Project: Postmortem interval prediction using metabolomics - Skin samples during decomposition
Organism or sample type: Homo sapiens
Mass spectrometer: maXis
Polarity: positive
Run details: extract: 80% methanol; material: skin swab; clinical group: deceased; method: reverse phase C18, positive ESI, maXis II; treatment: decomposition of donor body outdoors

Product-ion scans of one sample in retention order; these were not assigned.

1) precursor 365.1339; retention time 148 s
peak_mz;Intensity
363.174;0.53
349.196;0.47
347.241;0.20
347.207;0.38
346.173;0.42
339.226;0.58
332.274;0.71
329.112;0.52
327.062;0.56
319.107;0.96
319.077;0.53
267.152;0.31
267.027;0.16
243.103;1.00
233.051;0.18
204.079;0.46
202.044;0.65
172.064;0.74
168.111;0.72
143.068;0.22
112.087;0.64
107.071;0.61
85.946;0.33

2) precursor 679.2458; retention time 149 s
peak_mz;Intensity
646.180;0.03
507.473;0.03
489.175;0.04
451.052;0.03
407.673;0.07
397.186;0.02
397.135;0.03
372.799;0.04
367.156;0.05
367.131;0.03
366.133;0.11
365.129;1.00
365.051;0.03
346.162;0.05
343.114;0.04
340.114;0.04
338.113;0.10
337.102;0.50
337.057;0.06
335.101;0.03
321.105;0.04
309.113;0.03
305.158;0.03
295.084;0.04
285.066;0.04
265.165;0.04
253.012;0.05
237.005;0.04
233.928;0.03
187.075;0.05
170.051;0.05
135.070;0.07

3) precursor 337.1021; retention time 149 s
peak_mz;Intensity
337.097;1.00
335.207;0.03
335.106;0.06
334.215;0.03
319.106;0.05
318.050;0.05
313.057;0.08
295.042;0.06
289.155;0.05
268.199;0.07
253.037;0.04
248.100;0.04
223.091;0.04
213.037;0.07

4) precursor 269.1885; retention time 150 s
peak_mz;Intensity
250.161;1.00
250.097;0.81
235.150;0.68
233.133;0.49
221.118;0.19
195.019;0.96
187.092;1.00
112.086;0.79

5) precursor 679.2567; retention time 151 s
peak_mz;Intensity
557.316;0.02
514.242;0.04
417.180;0.04
391.133;0.05
380.101;0.05
367.167;0.03
367.138;0.04
367.103;0.05
366.133;0.14
366.065;0.03
365.135;1.00
365.048;0.03
364.701;0.04
362.691;0.02
350.205;0.04
345.128;0.04
343.056;0.02
339.115;0.04
338.117;0.04
338.067;0.05
337.104;0.48
337.038;0.07
310.082;0.05
283.166;0.03
268.084;0.07
257.082;0.07
249.087;0.02
248.891;0.03
243.091;0.04
221.965;0.03
182.816;0.03
181.085;0.05
181.050;0.05
166.065;0.05

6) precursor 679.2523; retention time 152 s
peak_mz;Intensity
677.347;0.03
677.124;0.06
645.263;0.02
566.138;0.03
481.069;0.03
477.107;0.03
468.830;0.02
381.200;0.06
372.196;0.06
371.097;0.03
366.113;0.12
365.137;1.00
344.187;0.04
338.103;0.07
338.072;0.08
337.174;0.06
337.106;0.68
337.034;0.04
336.970;0.04
335.235;0.05
329.125;0.03
317.109;0.02
315.083;0.07
287.110;0.06
235.059;0.06
181.059;0.03

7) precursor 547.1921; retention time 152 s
peak_mz;Intensity
545.297;0.06
545.157;0.04
511.267;0.06
509.185;0.05
500.133;0.06
471.079;0.06
447.151;0.06
425.094;0.07
409.036;0.07
387.110;0.04
386.154;0.09
340.228;0.07
338.115;0.21
338.081;0.11
337.167;0.08
337.100;1.00
337.039;0.06
336.675;0.09
324.121;0.04
309.128;0.07
269.035;0.11
246.058;0.05
234.041;0.07
233.075;0.23
225.085;0.05
204.028;0.05
199.024;0.06
197.109;0.08
167.033;0.06
115.946;0.12
93.072;0.11

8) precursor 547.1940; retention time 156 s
peak_mz;Intensity
541.594;0.04
509.139;0.08
424.127;0.06
397.125;0.08
378.119;0.09
366.151;0.05
365.133;0.11
349.282;0.09
343.045;0.10
340.100;0.08
339.116;0.08
338.097;0.22
338.065;0.13
337.103;1.00
337.045;0.11
330.190;0.06
321.074;0.10
307.122;0.10
307.071;0.06
285.250;0.09
281.131;0.05
278.095;0.07
275.035;0.09
269.106;0.10
234.079;0.06
233.072;0.33
232.057;0.09
181.051;0.08
158.999;0.10
150.034;0.08

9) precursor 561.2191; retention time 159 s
peak_mz;Intensity
430.147;0.02
429.167;0.02
406.149;0.04
405.146;0.03
405.110;0.04
401.155;0.02
389.136;0.03
388.133;0.14
388.036;0.02
387.130;1.00
385.083;0.03
383.150;0.02
347.134;0.02
338.113;0.06
337.062;0.05
304.032;0.02
267.118;0.04
253.969;0.02
251.064;0.03
250.054;0.02
249.091;0.03
249.059;0.19
249.022;0.03
247.094;0.04
247.019;0.02
243.026;0.02
232.055;0.03
231.050;0.18
226.998;0.02
214.057;0.04
213.039;0.05
212.977;0.02
195.029;0.05
194.993;0.02
181.051;0.03
181.034;0.02

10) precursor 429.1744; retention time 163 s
peak_mz;Intensity
429.173;0.13
383.105;0.14
377.235;0.16
372.172;0.17
320.074;0.17
315.188;0.13
307.204;0.12
305.072;0.13
289.196;0.14
269.160;0.13
269.112;0.11
267.145;0.23
252.144;0.18
251.128;1.00
249.128;0.18
249.085;0.14
233.112;0.20
229.088;0.15
209.058;0.15
207.096;0.17
204.102;0.11
203.065;0.14
201.103;0.11
187.109;0.18
181.086;0.14
180.066;0.17
179.058;0.17
174.105;0.11
172.079;0.15
164.079;0.15
145.056;0.15
143.107;0.15
141.069;0.12
115.077;0.13
115.012;0.27
111.047;0.13

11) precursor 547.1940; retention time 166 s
peak_mz;Intensity
545.229;0.07
545.173;0.13
518.221;0.09
513.185;0.07
487.183;0.07
479.119;0.07
471.242;0.07
459.125;0.07
434.166;0.09
413.132;0.09
387.138;0.07
371.136;0.09
367.254;0.11
366.148;0.06
365.148;0.08
365.075;0.10
339.080;0.08
338.147;0.07
338.111;0.24
338.085;0.07
338.052;0.08
337.957;0.09
337.099;1.00
323.152;0.08
321.084;0.12
308.120;0.07
307.160;0.09
283.051;0.09
265.137;0.11
235.176;0.12
235.056;0.13
234.073;0.11
233.079;0.21
232.103;0.08
194.008;0.09
179.055;0.12

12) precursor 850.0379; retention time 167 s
peak_mz;Intensity
847.398;0.13
808.995;0.22
808.948;0.27
807.998;1.00
807.925;0.28
786.906;0.14
753.176;0.12
731.271;0.14
695.986;0.20
676.017;0.18
675.952;0.17
655.941;0.12
597.216;0.12
591.150;0.15
563.994;0.20
551.176;0.12
550.033;0.13
451.943;0.20
448.106;0.12
445.041;0.13
442.117;0.21
441.982;0.16
417.213;0.19
373.130;0.17
351.178;0.18
347.112;0.17
339.939;0.19
326.167;0.12
313.134;0.16
305.049;0.13
299.914;0.14
267.111;0.15
253.147;0.16
247.080;0.14
203.081;0.16
162.081;0.12
